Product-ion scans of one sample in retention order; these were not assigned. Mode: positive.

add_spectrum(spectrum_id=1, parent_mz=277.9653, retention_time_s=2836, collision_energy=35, data=[(259.9438,13),(259.1495,20),(249.2380,2),(244.9863,4),(237.0438,71),(235.2851,100),(232.0814,8),(231.2509,9),(222.9201,3),(207.2526,4),(195.1913,3),(179.1496,3),(176.9637,5),(174.9350,2),(165.1229,3),(159.2016,3),(151.1597,2),(133.0612,4),(120.8609,3),(118.0931,3),(111.1202,3),(91.0958,3)])

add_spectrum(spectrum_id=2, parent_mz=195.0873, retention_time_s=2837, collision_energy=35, data=[(177.1474,16),(167.1945,2),(163.1470,3),(153.9167,6),(152.0158,2),(150.9839,6),(138.0547,100),(133.1095,11),(110.1310,3),(107.0291,2),(88.9818,10)])

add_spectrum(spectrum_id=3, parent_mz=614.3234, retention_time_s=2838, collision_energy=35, data=[(605.2722,28),(597.4929,3),(596.0417,100),(594.1984,3),(587.0153,17),(570.8155,15),(568.9417,19),(567.8561,38),(556.9409,4),(542.0583,31),(509.6947,20),(485.3770,18),(479.1140,9),(421.9305,21),(373.9308,5),(316.2204,6),(311.6631,9),(258.0534,5)])

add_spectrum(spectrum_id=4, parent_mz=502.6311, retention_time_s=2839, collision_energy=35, data=[(500.7226,6),(486.9050,10),(485.6565,75),(484.8532,100),(484.0887,44),(483.2678,8),(480.2245,14),(475.3310,49),(473.0128,6),(472.3169,6),(467.0161,21),(466.2459,52),(461.7992,44),(457.2842,17),(425.2280,8),(422.3567,50),(408.9337,19),(388.2221,13),(362.1568,13),(352.9244,24),(336.2575,31),(328.1755,32),(327.0945,19),(320.9243,28),(277.2554,23),(220.8913,50),(177.2149,11)])

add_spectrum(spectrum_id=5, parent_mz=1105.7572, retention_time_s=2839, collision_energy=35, data=[(1087.8917,100),(1087.1987,12),(1068.8137,72),(1062.6951,16),(1037.3145,67),(481.1196,36)])

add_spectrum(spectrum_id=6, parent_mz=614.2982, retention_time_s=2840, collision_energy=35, data=[(597.2510,27),(596.5632,100),(594.6268,9),(587.2924,4),(578.9146,20),(577.9087,24),(574.9056,6),(572.9031,11),(572.2063,6),(570.8640,17),(569.3054,17),(567.5833,30),(556.9899,9),(553.7397,30),(541.0461,6),(464.4875,5),(399.1225,10),(382.1484,9),(369.2903,14),(357.0978,14),(329.6934,7),(264.8909,14),(249.2156,5),(229.2043,17),(174.9967,8)])

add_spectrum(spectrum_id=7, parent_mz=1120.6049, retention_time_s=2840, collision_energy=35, data=[(1101.2661,45),(1085.0037,45),(1084.0969,47),(990.0613,100),(890.4971,59),(879.3295,34),(878.5333,23)])

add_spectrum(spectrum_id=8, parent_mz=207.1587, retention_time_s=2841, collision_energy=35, data=[(189.1559,20),(179.0906,3),(166.0315,10),(150.9988,100),(149.1347,3),(145.0745,27),(132.9832,50),(119.1507,3),(106.9080,2),(101.0444,4),(89.0502,34)])

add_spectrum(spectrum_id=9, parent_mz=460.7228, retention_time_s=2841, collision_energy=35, data=[(452.2893,100),(446.0163,2),(443.1686,36),(442.4209,90),(435.2282,13),(432.0938,6),(424.1931,21),(420.0023,13),(419.1266,62),(415.4124,11),(414.1615,27),(401.4247,17),(397.1935,5),(387.8188,11),(385.2705,21),(368.3105,11),(358.2235,4),(351.0372,18),(347.2405,4),(327.4015,15),(311.0917,13),(268.8533,7),(231.9733,9),(221.0691,7),(134.1302,4)])

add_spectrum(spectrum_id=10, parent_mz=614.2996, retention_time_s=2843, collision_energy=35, data=[(602.8106,17),(597.0754,40),(596.2645,60),(595.0512,35),(589.0001,14),(587.5427,8),(586.0756,37),(577.6594,26),(572.8133,100),(571.2882,26),(569.1574,20),(556.4222,8),(555.3582,18),(542.0166,23),(523.1390,17),(521.2847,11),(488.9651,19),(404.9124,16)])

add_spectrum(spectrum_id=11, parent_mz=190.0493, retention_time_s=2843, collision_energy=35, data=[(174.8326,4),(172.0302,40),(168.9562,5),(166.8972,6),(161.9955,2),(152.1448,3),(149.0172,100),(147.0514,2),(145.0614,10)])

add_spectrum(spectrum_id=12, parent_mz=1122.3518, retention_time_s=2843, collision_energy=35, data=[(1075.8384,6),(995.9116,10),(991.2532,33),(990.1177,100),(891.3525,7),(890.1281,54),(878.9967,12),(878.2332,41),(857.9473,8),(790.0610,4),(779.0669,9),(777.9869,9),(765.8969,17),(758.3800,3),(735.8282,3),(725.6533,7),(658.3658,4),(593.1589,2),(567.2432,4),(340.1074,4)])

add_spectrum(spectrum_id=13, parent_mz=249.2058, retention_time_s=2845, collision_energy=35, data=[(230.9541,9),(203.1760,4),(193.0894,4),(174.8738,11),(172.9942,100),(132.8589,3),(116.8745,16),(114.9971,30)])

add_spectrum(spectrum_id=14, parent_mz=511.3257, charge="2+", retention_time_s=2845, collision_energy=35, data=[(872.3885,2),(828.5734,3),(784.4327,10),(740.6514,11),(696.4653,11),(652.7504,3),(652.1377,3),(608.3614,5),(573.1842,5),(529.0790,2),(502.8680,14),(494.8715,3),(494.2318,100),(493.4257,18),(488.8365,2),(481.5392,2),(480.7899,14),(475.4570,3),(472.2910,11),(469.7990,3),(458.8212,7),(450.0780,8),(353.2745,6),(339.6314,9),(331.0146,2),(317.9775,3),(317.3727,6),(307.8817,5),(295.6393,20),(273.6197,6),(256.1308,4),(251.6791,19),(243.2662,5),(229.5736,10),(221.0126,12),(177.1489,6)])

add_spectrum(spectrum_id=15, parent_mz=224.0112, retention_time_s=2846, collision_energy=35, data=[(208.0055,10),(207.1578,24),(206.0968,6),(205.2425,6),(200.8562,10),(196.1554,3),(182.9469,100),(180.0160,3),(153.9924,5),(153.0957,10),(152.1134,3)])

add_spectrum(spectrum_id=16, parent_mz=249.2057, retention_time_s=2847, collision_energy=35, data=[(231.1205,10),(220.9219,2),(208.1127,5),(203.1642,6),(193.1677,5),(174.9788,6),(172.9645,100),(117.0849,7),(114.9076,31),(100.9833,4)])

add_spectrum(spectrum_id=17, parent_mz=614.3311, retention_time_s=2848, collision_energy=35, data=[(597.6574,19),(596.6912,62),(595.9479,97),(594.8198,16),(583.8764,73),(579.2227,12),(577.5194,7),(572.7532,5),(571.7568,44),(571.0439,17),(569.8048,10),(569.1526,25),(567.8049,35),(557.7838,11),(554.2385,26),(551.0972,9),(549.8276,6),(544.6255,8),(543.3885,5),(539.9820,21),(537.9838,100),(536.6019,9),(532.8637,12),(529.6171,40),(521.0353,10),(516.4250,18),(513.1317,7),(486.1612,41),(481.0331,13),(477.2306,5),(440.2574,11),(420.9005,55),(414.0312,10),(396.2314,19),(239.7305,35),(222.9826,5)])

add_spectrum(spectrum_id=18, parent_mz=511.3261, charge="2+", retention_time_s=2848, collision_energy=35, data=[(872.2856,6),(828.6636,5),(784.5452,7),(740.5455,12),(696.5180,10),(655.7632,3),(652.3976,3),(608.5229,3),(528.8589,3),(527.0161,2),(502.8763,11),(494.1698,100),(493.0298,6),(488.4868,3),(480.8223,14),(469.9359,6),(458.8249,12),(450.3863,3),(443.2373,2),(427.3489,3),(415.0938,2),(361.4703,4),(360.6824,2),(354.5767,3),(353.2060,6),(344.1745,3),(339.6302,6),(317.5575,16),(309.0134,2),(295.5493,8),(273.6543,17),(265.0709,6),(251.5892,17),(229.5854,12),(221.1198,11),(207.5773,7)])

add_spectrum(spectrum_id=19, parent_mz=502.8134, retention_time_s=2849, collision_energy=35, data=[(485.3932,7),(484.7125,40),(480.7993,35),(474.5345,6),(473.3091,7),(472.2962,39),(469.3651,9),(466.9704,10),(459.3504,13),(457.2201,6),(450.1403,44),(441.0539,26),(437.7521,4),(436.8844,17),(418.1626,14),(415.3413,5),(397.3032,24),(370.3935,8),(360.8314,6),(353.1245,16),(330.2742,6),(327.9865,5),(327.3812,7),(309.1714,23),(289.2269,6),(287.0967,9),(284.3144,6),(267.3344,5),(265.1632,61),(242.8706,28),(239.1914,7),(221.1183,100),(207.7599,6),(199.0432,71),(177.0303,48),(175.0318,14)])

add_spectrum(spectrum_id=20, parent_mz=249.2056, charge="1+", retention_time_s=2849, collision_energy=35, data=[(231.0132,12),(221.0063,3),(208.0044,3),(203.0972,3),(193.1014,3),(191.1297,2),(175.1660,2),(173.0001,100),(133.0361,4),(116.9022,13),(100.8657,8)])

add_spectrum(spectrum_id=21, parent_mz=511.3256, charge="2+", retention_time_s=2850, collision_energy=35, data=[(828.5611,2),(784.3920,8),(740.5504,7),(723.6674,3),(696.3568,8),(652.5989,7),(547.9045,2),(502.8401,25),(494.2364,100),(493.0370,4),(481.5069,2),(480.8625,18),(472.7134,3),(471.8909,4),(458.7679,6),(450.2407,3),(449.1809,5),(427.7124,9),(383.6375,2),(361.6041,5),(339.5168,4),(323.1264,2),(317.5682,7),(296.7353,3),(295.4413,7),(287.1279,2),(273.6643,14),(265.2800,6),(251.6121,17),(229.5728,13),(221.0165,9),(207.5187,6)])

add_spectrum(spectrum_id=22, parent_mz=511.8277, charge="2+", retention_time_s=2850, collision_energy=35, data=[(829.5850,3),(828.5118,3),(784.3946,5),(741.4783,3),(740.5387,10),(696.3588,3),(652.3749,6),(608.5223,2),(503.5726,4),(502.8454,59),(494.3171,100),(481.3494,6),(480.7100,5),(458.9488,13),(441.5888,4),(427.5760,3),(405.8990,3),(397.4792,2),(361.6236,5),(339.4863,5),(317.4979,11),(295.4241,12),(273.6003,17),(256.2543,2),(251.6523,17),(229.5580,9),(220.8504,2),(207.3393,3),(177.0717,3)])

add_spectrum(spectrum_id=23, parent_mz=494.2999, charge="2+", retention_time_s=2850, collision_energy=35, data=[(855.5266,15),(811.2915,11),(767.4379,23),(723.4877,18),(679.1964,18),(661.5229,10),(635.4014,20),(591.6395,10),(571.2501,5),(547.3821,19),(512.7568,9),(485.8460,9),(476.9391,7),(476.1608,42),(475.4324,6),(474.3726,21),(472.4203,24),(455.3770,15),(450.0822,21),(448.1775,35),(441.0733,26),(435.6955,6),(397.2662,8),(353.4313,24),(347.9261,6),(313.6891,12),(309.3032,10),(282.1765,5),(265.0993,56),(243.1523,65),(223.2949,6),(221.1738,100),(199.0594,16),(177.1091,62),(168.2880,11),(145.7256,7)])

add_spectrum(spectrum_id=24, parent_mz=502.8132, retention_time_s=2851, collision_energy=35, data=[(494.3048,25),(485.2900,10),(484.4878,19),(480.8970,43),(472.3482,27),(469.3848,5),(458.7899,39),(450.3767,24),(449.5502,7),(443.2856,8),(436.9166,14),(434.9457,10),(428.1153,16),(397.1530,25),(385.3585,5),(384.1066,8),(371.2237,11),(353.1118,12),(343.3791,6),(337.0894,12),(327.3188,7),(309.3203,7),(308.3350,7),(287.0587,22),(282.1811,6),(265.1427,45),(249.2133,10),(245.7923,7),(243.0134,100),(237.9793,6),(221.0540,78),(213.1127,7),(199.1263,45),(195.1766,6),(177.0888,65),(175.1316,5)])

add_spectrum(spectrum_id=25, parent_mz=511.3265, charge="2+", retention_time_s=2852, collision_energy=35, data=[(829.2554,4),(828.5012,6),(784.6404,8),(740.4097,9),(696.4756,13),(678.5681,3),(652.4153,4),(608.5178,7),(591.2725,3),(503.6175,5),(502.7576,97),(494.9176,28),(494.2429,100),(493.2847,11),(480.8538,15),(459.4493,3),(458.8325,12),(453.5604,4),(450.2370,6),(449.4672,5),(438.3450,4),(436.7252,4),(397.0648,4),(361.4579,5),(339.5789,11),(318.1091,4),(317.4028,12),(308.8453,4),(295.6405,23),(273.5770,15),(252.1776,4),(251.5612,14),(243.2701,3),(229.5829,14),(221.2000,8),(177.1617,6)])

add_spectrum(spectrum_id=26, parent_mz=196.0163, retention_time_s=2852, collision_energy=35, data=[(178.1660,9),(177.0824,7),(172.9219,3),(154.9741,93),(151.9874,6),(151.0865,6),(139.0965,14),(138.0726,100),(134.0974,3),(133.0525,3),(95.0794,3),(89.0438,2),(83.9984,2)])

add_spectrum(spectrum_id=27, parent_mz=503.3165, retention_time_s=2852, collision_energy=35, data=[(500.4569,6),(494.1712,30),(485.1133,44),(481.1510,30),(472.7368,14),(472.0941,28),(462.8007,10),(458.9907,29),(451.6853,7),(450.8208,10),(450.1881,51),(440.8989,18),(437.4474,7),(429.3633,7),(428.2793,13),(415.1839,6),(396.6902,20),(353.0973,28),(331.7227,5),(330.9921,4),(311.1800,9),(309.1602,33),(282.3017,8),(276.1865,4),(274.1908,6),(265.3008,67),(262.9085,7),(243.0203,41),(239.2204,12),(230.0226,17),(223.0956,6),(221.1215,100),(199.0108,31),(178.9323,5),(177.0203,32),(155.1104,20)])

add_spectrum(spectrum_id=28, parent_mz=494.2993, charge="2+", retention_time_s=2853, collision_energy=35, data=[(811.3057,12),(767.2651,13),(723.0967,26),(685.6105,5),(679.2736,6),(635.4737,27),(617.0889,7),(591.2664,12),(547.1934,7),(511.8116,12),(481.8718,8),(479.0262,13),(477.2078,16),(476.4676,25),(475.6276,16),(472.2849,11),(463.8648,14),(457.9084,10),(453.6026,11),(452.5787,15),(450.2154,26),(448.1009,8),(381.2201,11),(377.3463,11),(359.8195,11),(352.9933,9),(347.8739,7),(309.1337,11),(301.2682,7),(284.5649,12),(264.9884,21),(242.9552,66),(221.1110,100),(199.1348,56),(177.0782,57),(155.1355,22)])

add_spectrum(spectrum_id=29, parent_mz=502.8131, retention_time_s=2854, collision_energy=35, data=[(494.2904,16),(486.9785,5),(485.2898,42),(484.3739,8),(480.5403,7),(474.4228,4),(472.3768,36),(467.0471,4),(465.7061,4),(463.0744,9),(460.3737,4),(456.9536,13),(450.1125,53),(443.6878,4),(441.1370,4),(428.3638,10),(418.2494,6),(405.8123,9),(397.2839,3),(395.8907,7),(395.1351,18),(357.0484,5),(353.1525,40),(331.0193,19),(329.8420,3),(309.0441,7),(298.8842,4),(287.3142,15),(283.0055,8),(265.0430,45),(243.0219,54),(221.0699,100),(199.1047,36),(195.2310,5),(177.0412,30),(155.1216,2)])

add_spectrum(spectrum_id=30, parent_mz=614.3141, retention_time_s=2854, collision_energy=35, data=[(606.9235,39),(604.2802,21),(599.5749,33),(596.6335,30),(595.7059,100),(594.1302,13),(590.6915,6),(588.9389,7),(586.4274,26),(579.1528,11),(575.9280,12),(574.7090,5),(573.1750,3),(569.4459,8),(568.1448,14),(562.9941,22),(555.8381,19),(554.0129,19),(528.0665,7),(498.3414,8),(484.1283,7),(358.1375,7),(249.2016,10),(220.9209,8)])

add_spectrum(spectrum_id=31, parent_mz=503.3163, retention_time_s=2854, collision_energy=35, data=[(494.8713,7),(494.2444,10),(485.3378,38),(480.9638,37),(477.8966,9),(475.0669,8),(472.7077,29),(467.2646,4),(461.3761,6),(458.8579,21),(457.0691,4),(450.1378,16),(441.0845,20),(426.6989,4),(419.1331,6),(406.9293,13),(403.3958,6),(396.9055,7),(374.8801,4),(373.1801,11),(361.0242,10),(359.1994,4),(352.9121,20),(330.9623,12),(327.1788,7),(316.2729,13),(309.1949,28),(295.6797,6),(283.2990,21),(265.1027,42),(243.1150,54),(221.8730,7),(220.9842,100),(199.1765,40),(176.9759,50),(154.8976,4)])

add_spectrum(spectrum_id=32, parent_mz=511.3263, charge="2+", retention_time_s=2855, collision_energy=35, data=[(828.7027,4),(784.6861,8),(740.6119,12),(696.7473,5),(652.5645,4),(504.8775,2),(502.9891,56),(494.4874,100),(493.6114,9),(480.7986,13),(472.4849,6),(471.5405,3),(459.5638,4),(458.7454,12),(449.7341,13),(439.4667,2),(405.6650,4),(361.6591,5),(353.3936,3),(339.2269,2),(318.2682,3),(317.4424,8),(309.2526,3),(295.3961,22),(273.6041,13),(272.9640,2),(265.1812,5),(251.4716,16),(243.1059,3),(229.7185,11),(221.0740,5),(177.2824,3)])

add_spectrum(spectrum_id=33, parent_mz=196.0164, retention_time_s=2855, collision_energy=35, data=[(186.9311,2),(177.9261,5),(177.0874,9),(161.1673,5),(154.9621,75),(153.0924,3),(152.0620,5),(150.9388,6),(139.0892,17),(138.0495,100),(133.1196,5),(119.0378,2),(110.1185,3)])

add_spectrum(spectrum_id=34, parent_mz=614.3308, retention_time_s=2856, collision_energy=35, data=[(610.3621,18),(597.1214,41),(596.0744,100),(595.1505,16),(593.4247,34),(587.0419,6),(577.7509,46),(572.6271,4),(568.9360,9),(567.9343,68),(539.3375,9),(529.7084,7),(526.2466,4),(514.7599,9),(463.1469,12),(456.0287,3),(426.1250,13),(401.2168,4),(353.6656,2)])

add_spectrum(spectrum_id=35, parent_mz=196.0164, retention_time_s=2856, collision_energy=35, data=[(180.9844,3),(178.1778,10),(177.0881,5),(172.9171,4),(163.1597,2),(154.8715,85),(153.1450,4),(152.0691,5),(151.1623,4),(139.0759,18),(138.0119,100),(133.1436,3),(106.9642,3),(95.0639,3)])

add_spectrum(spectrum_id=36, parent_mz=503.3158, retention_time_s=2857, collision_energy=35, data=[(494.2126,24),(485.9506,7),(485.0374,47),(483.1450,25),(481.7319,8),(480.7888,33),(474.8979,28),(473.2129,8),(472.4452,34),(467.9598,9),(461.4733,19),(458.7560,15),(457.9547,13),(457.2260,33),(450.2883,26),(428.8840,10),(416.7201,19),(415.2241,9),(352.9310,50),(308.6964,15),(283.2862,13),(281.1772,29),(274.2602,13),(267.0488,9),(265.0349,33),(251.7262,10),(248.7925,9),(243.0596,68),(239.2585,21),(237.2554,8),(221.1530,100),(195.1555,6),(190.0219,8),(178.2048,6),(177.0829,19),(154.8640,24)])

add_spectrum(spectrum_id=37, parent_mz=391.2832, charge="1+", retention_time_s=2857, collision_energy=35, data=[(375.9501,3),(375.0190,18),(374.2093,47),(368.4480,10),(364.2725,11),(350.9586,16),(350.0013,4),(347.7372,11),(347.0781,20),(333.6939,4),(328.0879,2),(325.3074,7),(311.2238,5),(292.2887,2),(284.2198,7),(280.0302,14),(278.8888,16),(261.7390,8),(168.0592,9),(167.0725,46),(150.0069,80),(149.0303,100),(123.0941,4),(121.9535,5)])

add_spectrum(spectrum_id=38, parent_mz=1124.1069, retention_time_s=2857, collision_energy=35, data=[(1122.0931,59),(1105.5977,99),(1088.6064,42),(995.5479,43),(992.7695,23),(992.0201,100),(991.2145,33),(893.2185,49),(778.4733,20)])

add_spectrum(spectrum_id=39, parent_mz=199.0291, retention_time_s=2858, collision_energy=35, data=[(181.1122,4),(180.1365,4),(163.1129,3),(157.8963,100),(156.1178,3),(139.1238,3),(135.0869,3),(127.9749,5),(125.0812,4),(124.1114,2),(121.0892,9),(114.0108,7),(111.0017,9),(106.9837,12),(100.1017,7),(96.9960,21),(96.1103,3),(95.0063,10),(92.9448,9),(85.9682,4),(84.0315,2),(82.9461,17),(81.0791,12),(79.0417,3),(72.0752,4),(71.0852,2),(68.9964,10),(67.0724,3)])

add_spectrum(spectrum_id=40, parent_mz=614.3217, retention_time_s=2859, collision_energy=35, data=[(606.9714,35),(596.4490,40),(595.7403,97),(588.0467,30),(586.2903,15),(580.5542,100),(578.8776,20),(578.0554,91),(577.3702,27),(567.8448,39),(551.5184,20),(549.9374,13),(521.3384,71),(518.4035,28),(514.7013,44),(508.9556,40),(468.6689,16),(440.3596,38),(418.7739,17),(403.9236,19),(381.2910,58),(303.1686,42),(283.1130,24)])

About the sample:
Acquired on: LTQ-FT (Thermo Fisher Scientific)
Sample: blank injection
Title: LC-MS analysis of parsley
